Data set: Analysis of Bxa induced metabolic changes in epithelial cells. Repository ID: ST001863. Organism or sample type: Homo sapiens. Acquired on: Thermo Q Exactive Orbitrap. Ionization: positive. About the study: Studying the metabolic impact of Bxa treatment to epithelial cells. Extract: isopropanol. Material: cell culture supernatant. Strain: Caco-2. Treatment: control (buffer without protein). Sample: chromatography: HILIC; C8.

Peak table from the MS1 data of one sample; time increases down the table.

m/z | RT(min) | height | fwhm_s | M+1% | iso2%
238.059 | 5.59 | 5.0e4 | 6 | - | -
404.164 | 5.59 | 3.8e4 | 5 | - | -
280.044 | 5.59 | 3.1e4 | 5 | - | -
394.181 | 5.60 | 5.8e4 | 3 | 25 | -
446.296 | 5.61 | 5.2e4 | 6 | - | -
392.316 | 5.61 | 4.3e4 | 7 | - | -
155.081 | 5.61 | 2.8e4 | 5 | - | -
443.175 | 5.61 | 2.3e4 | 5 | - | -
136.062 | 5.61 | 1.1e5 | 4 | 5 | -
326.378 | 5.61 | 8.5e4 | 4 | 27 | -
296.046 | 5.61 | 4.3e4 | 15 | - | -
421.181 | 5.61 | 2.7e4 | 4 | - | -
499.372 | 5.61 | 2.1e4 | 4 | 51 | -
549.416 | 5.62 | 1.4e5 | 3 | 66 | -
346.180 | 5.64 | 3.5e4 | 3 | 26 | -
359.335 | 5.64 | 6.6e4 | 8 | - | -
242.284 | 5.64 | 5.3e4 | 6 | 19 | -
205.074 | 5.64 | 2.9e4 | 4 | - | -
256.300 | 5.64 | 2.3e4 | 9 | - | -
360.363 | 5.66 | 1.9e5 | 4 | 23 | 3
368.259 | 5.66 | 1.3e5 | 3 | 27 | -
250.178 | 5.66 | 4.2e4 | 10 | - | -
331.109 | 5.66 | 3.7e4 | 21 | - | -
744.554 | 5.66 | 2.2e4 | 3 | 48 | -
298.347 | 5.66 | 1.5e5 | 4 | 20 | -
486.111 | 5.66 | 5.1e4 | 6 | 17 | -
492.364 | 5.66 | 2.5e4 | 6 | 58 | -
296.097 | 5.67 | 2.2e4 | 8 | - | -
182.985 | 5.68 | 8.8e4 | 3 | - | -
113.964 | 5.68 | 5.6e4 | 1 | - | -
172.956 | 5.68 | 4.3e4 | 1 | - | -
89.507 | 5.68 | 3.8e4 | 1 | - | -
159.969 | 5.68 | 3.6e4 | 3 | - | -
283.011 | 5.68 | 3.5e4 | 1 | - | -
272.982 | 5.68 | 3.3e4 | 4 | - | -
286.274 | 5.68 | 7.8e4 | 11 | 19 | -
386.215 | 5.69 | 2.0e5 | 3 | 26 | 5
277.090 | 5.69 | 1.5e5 | 6 | - | -
295.094 | 5.69 | 1.5e5 | 8 | - | -
316.285 | 5.69 | 5.7e4 | 12 | - | -
356.093 | 5.69 | 3.9e4 | 7 | 13 | -
266.173 | 5.69 | 3.0e4 | 23 | - | -
413.142 | 5.69 | 2.1e4 | 10 | - | -
535.401 | 5.69 | 5.3e4 | 3 | 61 | -
351.069 | 5.69 | 2.6e4 | 7 | - | -
267.098 | 5.71 | 2.7e4 | 10 | - | -
205.074 | 5.71 | 2.5e4 | 7 | - | -
485.356 | 5.71 | 2.3e4 | 4 | 49 | -
356.353 | 5.71 | 2.0e4 | 4 | - | -
272.295 | 5.71 | 1.2e5 | 9 | 17 | -
203.053 | 5.71 | 8.1e4 | 17 | - | -
420.348 | 5.71 | 2.9e4 | 5 | 32 | -
344.353 | 5.71 | 2.2e4 | 10 | - | -
260.165 | 5.72 | 2.1e4 | 5 | - | -
270.316 | 5.72 | 7.6e4 | 4 | - | -
334.311 | 5.73 | 3.5e4 | 5 | 27 | -
289.080 | 5.73 | 3.5e4 | 9 | 19 | -
312.326 | 5.74 | 1.1e5 | 4 | 17 | -
316.309 | 5.74 | 2.7e4 | 3 | - | -
590.313 | 5.75 | 2.3e4 | 3 | 27 | -
344.308 | 5.75 | 2.7e4 | 3 | - | -
192.052 | 5.75 | 2.5e4 | 10 | - | -
571.430 | 5.76 | 9.8e4 | 3 | 68 | -
392.316 | 5.76 | 6.7e4 | 6 | 23 | -
470.260 | 5.76 | 2.0e4 | 4 | 35 | -
302.124 | 5.76 | 2.9e4 | 11 | - | -
394.299 | 5.77 | 3.3e4 | 8 | 19 | -
404.172 | 5.77 | 2.5e4 | 3 | 27 | -
214.034 | 5.77 | 2.1e4 | 11 | - | -
354.243 | 5.78 | 6.5e4 | 2 | 23 | -
131.053 | 5.78 | 6.1e4 | 13 | - | -
344.122 | 5.79 | 4.6e4 | 5 | - | -
322.140 | 5.79 | 2.4e4 | 5 | - | -
299.162 | 5.79 | 2.2e4 | 3 | - | -
84.044 | 5.80 | 1.4e5 | 13 | 4 | -
314.306 | 5.81 | 3.0e4 | 18 | 19 | -
316.332 | 5.81 | 3.0e4 | 8 | - | -
288.277 | 5.81 | 2.8e4 | 5 | - | -
288.299 | 5.82 | 6.9e4 | 6 | 18 | -
366.267 | 5.82 | 5.7e4 | 11 | - | -
288.274 | 5.82 | 2.2e4 | 3 | - | -
392.184 | 5.82 | 1.9e4 | 3 | - | -
368.426 | 5.83 | 1.3e5 | 4 | 27 | 4
288.280 | 5.83 | 7.1e4 | 7 | 22 | -
599.573 | 5.83 | 4.2e4 | 3 | 35 | -
276.232 | 5.83 | 1.9e4 | 5 | - | -
557.414 | 5.83 | 4.3e4 | 3 | 58 | -
326.342 | 5.83 | 4.3e4 | 4 | 23 | -
334.274 | 5.83 | 2.0e4 | 3 | - | -
280.091 | 5.84 | 1.4e5 | 4 | 13 | -
444.405 | 5.84 | 4.7e4 | 4 | 30 | -
515.210 | 5.84 | 4.6e4 | 3 | 23 | -
344.316 | 5.84 | 2.2e4 | 7 | - | -
316.332 | 5.85 | 2.5e4 | 6 | - | -
393.210 | 5.85 | 3.3e4 | 5 | - | -
260.165 | 5.85 | 2.9e4 | 7 | - | -
313.012 | 5.85 | 2.3e4 | 3 | - | -
72.072 | 5.85 | 2.2e4 | 14 | - | -
141.959 | 5.86 | 1.5e5 | 2 | - | -
260.973 | 5.86 | 4.1e4 | 3 | - | -
113.964 | 5.86 | 3.8e4 | 2 | - | -
228.269 | 5.86 | 2.5e4 | 5 | - | -
426.082 | 5.86 | 2.3e4 | 11 | - | -
174.014 | 5.86 | 1.4e5 | 18 | - | -
158.027 | 5.86 | 1.1e5 | 16 | - | -
388.255 | 5.87 | 1.5e5 | 6 | 17 | -
229.975 | 5.87 | 1.3e5 | 2 | 5 | 8
271.001 | 5.87 | 4.9e4 | 3 | - | -
340.394 | 5.87 | 2.7e4 | 4 | - | -
540.317 | 5.88 | 5.6e4 | 4 | 31 | -
593.443 | 5.89 | 8.5e4 | 3 | 64 | -
280.191 | 5.89 | 6.8e4 | 13 | 21 | -
490.323 | 5.89 | 2.4e4 | 5 | 31 | -
236.165 | 5.89 | 1.7e5 | 3 | 13 | -
303.057 | 5.89 | 1.0e5 | 17 | - | -
288.280 | 5.89 | 8.8e4 | 11 | - | -
372.244 | 5.89 | 8.7e4 | 4 | 23 | -
146.980 | 5.90 | 1.3e5 | 4 | - | -
543.510 | 5.90 | 1.2e5 | 3 | 33 | -
358.228 | 5.90 | 8.7e4 | 4 | 29 | -
269.021 | 5.90 | 3.6e4 | 4 | - | -
316.311 | 5.90 | 2.1e4 | 3 | - | -
360.196 | 5.90 | 8.3e4 | 3 | 29 | -
344.212 | 5.90 | 5.6e4 | 4 | 21 | -
458.421 | 5.90 | 2.9e4 | 3 | 23 | -
375.919 | 5.90 | 2.6e4 | 8 | - | -
288.299 | 5.92 | 7.7e4 | 5 | - | -
333.320 | 5.92 | 2.4e4 | 21 | - | -
242.284 | 5.92 | 1.0e5 | 4 | 20 | -
304.285 | 5.92 | 6.0e4 | 24 | - | -
388.158 | 5.92 | 4.0e4 | 5 | 22 | -
330.197 | 5.92 | 3.2e4 | 4 | - | -
481.176 | 5.92 | 2.9e4 | 10 | 33 | -
200.237 | 5.93 | 6.5e4 | 4 | 12 | -
170.092 | 5.93 | 6.3e4 | 3 | 10 | -
360.348 | 5.93 | 3.2e4 | 14 | 26 | -
312.363 | 5.93 | 3.0e4 | 3 | - | -
288.305 | 5.93 | 2.4e4 | 6 | - | -
272.295 | 5.93 | 8.6e4 | 5 | 19 | -
113.964 | 5.93 | 6.5e4 | 4 | - | -
228.232 | 5.94 | 1.7e5 | 4 | 13 | -
325.039 | 5.94 | 1.0e5 | 25 | - | -
246.095 | 5.94 | 7.0e4 | 6 | 8 | -
186.222 | 5.94 | 4.2e4 | 15 | - | -
326.212 | 5.95 | 1.5e5 | 3 | 18 | -
456.885 | 5.95 | 2.7e4 | 6 | - | -
458.883 | 5.95 | 2.4e4 | 6 | - | -
316.181 | 5.95 | 2.1e4 | 5 | - | -
170.081 | 5.95 | 8.2e4 | 18 | - | -
273.160 | 5.95 | 4.9e4 | 3 | - | -
400.379 | 5.95 | 3.3e4 | 3 | 28 | -
324.955 | 5.95 | 2.0e4 | 6 | - | -
428.374 | 5.96 | 1.3e5 | 4 | 25 | -
494.812 | 5.96 | 5.0e4 | 3 | - | -
579.427 | 5.96 | 4.3e4 | 3 | 50 | -
139.988 | 5.96 | 3.1e4 | 5 | - | -
332.316 | 5.97 | 1.0e5 | 16 | - | -
195.036 | 5.97 | 2.5e4 | 34 | - | -
416.374 | 5.97 | 1.0e5 | 4 | 26 | -
398.363 | 5.97 | 7.2e4 | 3 | 22 | -
288.124 | 5.97 | 5.6e4 | 3 | 17 | -
225.160 | 5.97 | 4.3e4 | 13 | - | -
159.969 | 5.97 | 3.3e4 | 4 | - | -
182.081 | 5.97 | 3.2e4 | 3 | - | -
284.332 | 5.98 | 1.5e5 | 3 | 18 | -
288.281 | 5.98 | 6.7e4 | 6 | - | -
198.081 | 5.98 | 4.1e4 | 1 | - | -
299.890 | 5.98 | 2.7e4 | 3 | - | -
262.038 | 5.99 | 1.7e5 | 5 | 9 | 4
112.051 | 5.99 | 1.2e5 | 2 | - | -
277.090 | 5.99 | 9.2e4 | 5 | 9 | -
476.063 | 5.99 | 3.3e4 | 13 | - | -
306.002 | 5.99 | 3.1e4 | 5 | - | -
316.332 | 5.99 | 2.3e4 | 5 | - | -
266.075 | 5.99 | 1.9e5 | 4 | 9 | -
138.066 | 5.99 | 1.2e5 | 2 | - | -
244.093 | 5.99 | 1.1e5 | 4 | 10 | -
383.197 | 5.99 | 2.6e4 | 4 | 23 | -
316.333 | 6.00 | 2.4e4 | 5 | - | -
182.985 | 6.01 | 1.0e5 | 3 | - | -
89.507 | 6.01 | 4.8e4 | 2 | - | -
159.969 | 6.01 | 4.3e4 | 3 | - | -
287.889 | 6.01 | 2.3e4 | 2 | - | -
615.456 | 6.01 | 8.5e4 | 3 | 67 | -
262.008 | 6.01 | 5.3e4 | 5 | - | -
459.088 | 6.02 | 9.9e4 | 4 | - | -
372.348 | 6.02 | 6.4e4 | 3 | 25 | -
304.038 | 6.02 | 2.9e4 | 4 | - | -
340.211 | 6.02 | 2.1e4 | 4 | - | -
503.095 | 6.02 | 2.1e4 | 4 | - | -
172.956 | 6.02 | 4.7e4 | 3 | - | -
131.930 | 6.02 | 2.0e4 | 11 | - | -
138.066 | 6.03 | 1.5e5 | 2 | - | -
388.343 | 6.03 | 3.8e4 | 4 | 23 | -
457.090 | 6.03 | 2.0e5 | 4 | 14 | -
339.207 | 6.03 | 8.5e4 | 4 | - | -
260.009 | 6.04 | 1.3e5 | 5 | 8 | -
220.069 | 6.04 | 1.3e5 | 5 | 6 | -
199.085 | 6.04 | 1.2e5 | 5 | 8 | -
208.170 | 6.04 | 3.2e4 | 5 | - | -
